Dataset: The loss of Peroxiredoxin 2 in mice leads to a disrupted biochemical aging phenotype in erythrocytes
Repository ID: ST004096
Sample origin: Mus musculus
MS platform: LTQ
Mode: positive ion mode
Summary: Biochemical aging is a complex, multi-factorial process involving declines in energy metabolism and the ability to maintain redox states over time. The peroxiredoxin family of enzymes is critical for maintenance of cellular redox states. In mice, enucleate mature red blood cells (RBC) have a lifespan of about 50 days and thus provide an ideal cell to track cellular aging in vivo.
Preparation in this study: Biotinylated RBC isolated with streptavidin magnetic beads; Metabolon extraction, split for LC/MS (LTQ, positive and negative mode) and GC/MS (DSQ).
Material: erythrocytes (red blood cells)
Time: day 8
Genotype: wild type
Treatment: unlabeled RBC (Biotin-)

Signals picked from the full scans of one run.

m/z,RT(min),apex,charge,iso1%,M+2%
540.4,5.41,2.6e4,-,-,-
667.2,5.41,2.3e4,-,-,-
874.4,5.41,2.2e4,-,-,-
876.6,5.41,1.4e4,-,-,-
784.5,5.41,7.6e4,-,-,-
455.1,5.41,6.2e4,-,-,-
746.9,5.41,4.3e4,-,-,-
493.4,5.41,4.1e4,-,-,-
744.4,5.41,3.6e4,-,-,-
224.1,5.41,2.9e4,-,-,-
705.6,5.41,2.7e4,-,-,-
492.3,5.41,2.5e4,-,-,-
270.2,5.41,2.4e4,-,-,-
872.1,5.41,2.3e4,-,-,-
644.4,5.41,1.8e4,-,-,-
751.2,5.41,1.4e4,-,-,-
883.9,5.41,1.1e4,-,-,-
299.2,5.42,5.3e4,-,-,-
316.2,5.42,5.3e4,-,-,-
533.4,5.42,4.4e4,-,-,-
514.0,5.42,3.3e4,-,-,-
744.8,5.42,2.1e4,-,-,-
568.4,5.43,4.9e4,-,-,-
444.5,5.43,4.8e4,-,-,-
452.3,5.43,3.8e4,-,-,-
570.4,5.43,3.1e4,-,-,-
826.3,5.43,3.1e4,-,-,-
721.4,5.43,2.3e4,-,-,-
657.5,5.43,2.1e4,-,-,-
557.3,5.43,2.0e4,-,-,-
656.1,5.43,1.7e4,-,-,-
263.2,5.43,5.5e4,-,-,-
285.3,5.43,4.7e4,-,-,-
712.4,5.43,2.5e4,-,-,-
734.6,5.43,2.4e4,-,-,-
867.0,5.43,2.1e4,-,-,-
188.1,5.43,2.1e4,-,-,-
697.0,5.43,1.4e4,-,-,-
444.1,5.44,7.8e4,-,-,-
460.3,5.44,7.4e4,-,-,-
461.3,5.44,4.5e4,-,-,-
754.5,5.44,4.3e4,-,-,-
558.2,5.44,4.1e4,-,-,-
775.6,5.44,3.7e4,-,-,-
840.6,5.44,2.8e4,-,-,-
559.9,5.44,2.5e4,-,-,-
845.6,5.44,2.4e4,-,-,-
495.4,5.44,2.4e4,-,-,-
803.6,5.44,2.0e4,-,-,-
879.6,5.44,1.3e4,-,-,-
362.4,5.44,6.2e4,-,-,-
422.0,5.44,5.5e4,-,-,-
824.6,5.44,4.6e4,1,79,-
720.5,5.44,4.3e4,-,-,-
800.6,5.44,3.3e4,1,76,-
601.4,5.44,2.8e4,-,-,-
887.6,5.44,2.7e4,-,-,-
671.5,5.44,2.3e4,-,-,-
674.5,5.44,2.1e4,-,-,-
886.7,5.44,1.7e4,-,-,-
365.3,5.45,7.0e4,-,-,-
554.3,5.45,5.7e4,-,-,-
855.7,5.45,4.8e4,-,-,-
638.4,5.45,4.4e4,-,-,-
838.5,5.45,4.0e4,-,-,-
825.4,5.45,3.8e4,-,-,-
725.6,5.45,3.7e4,-,-,-
742.7,5.45,2.5e4,-,-,-
765.8,5.45,2.2e4,-,-,-
565.7,5.45,1.8e4,-,-,-
486.2,5.46,7.4e4,1,44,-
727.7,5.46,6.7e4,1,75,-
772.6,5.46,5.0e4,-,-,-
409.3,5.46,4.5e4,-,-,-
683.6,5.46,4.3e4,1,62,-
513.3,5.46,2.9e4,-,-,-
762.4,5.46,2.5e4,-,-,-
611.3,5.46,2.1e4,-,-,-
639.5,5.46,7.7e4,-,-,-
553.5,5.46,7.5e4,-,-,-
328.2,5.46,7.3e4,-,-,-
424.2,5.46,6.7e4,-,-,-
449.4,5.46,5.8e4,-,-,-
512.3,5.46,5.2e4,-,-,-
517.4,5.46,3.6e4,-,-,-
742.0,5.46,3.4e4,-,-,-
103.2,5.46,3.4e4,-,-,-
710.3,5.46,2.1e4,-,-,-
647.0,5.46,2.0e4,-,-,-
849.5,5.46,1.5e4,-,-,-
319.3,5.47,6.4e4,-,-,-
228.2,5.47,3.6e4,-,-,-
133.1,5.47,2.9e4,-,-,-
653.5,5.47,2.8e4,-,-,-
213.2,5.47,2.5e4,-,-,-
622.5,5.47,2.1e4,-,-,-
326.3,5.48,5.9e4,-,-,-
630.3,5.48,5.7e4,-,-,-
376.3,5.48,5.0e4,-,-,-
774.6,5.48,4.6e4,-,-,-
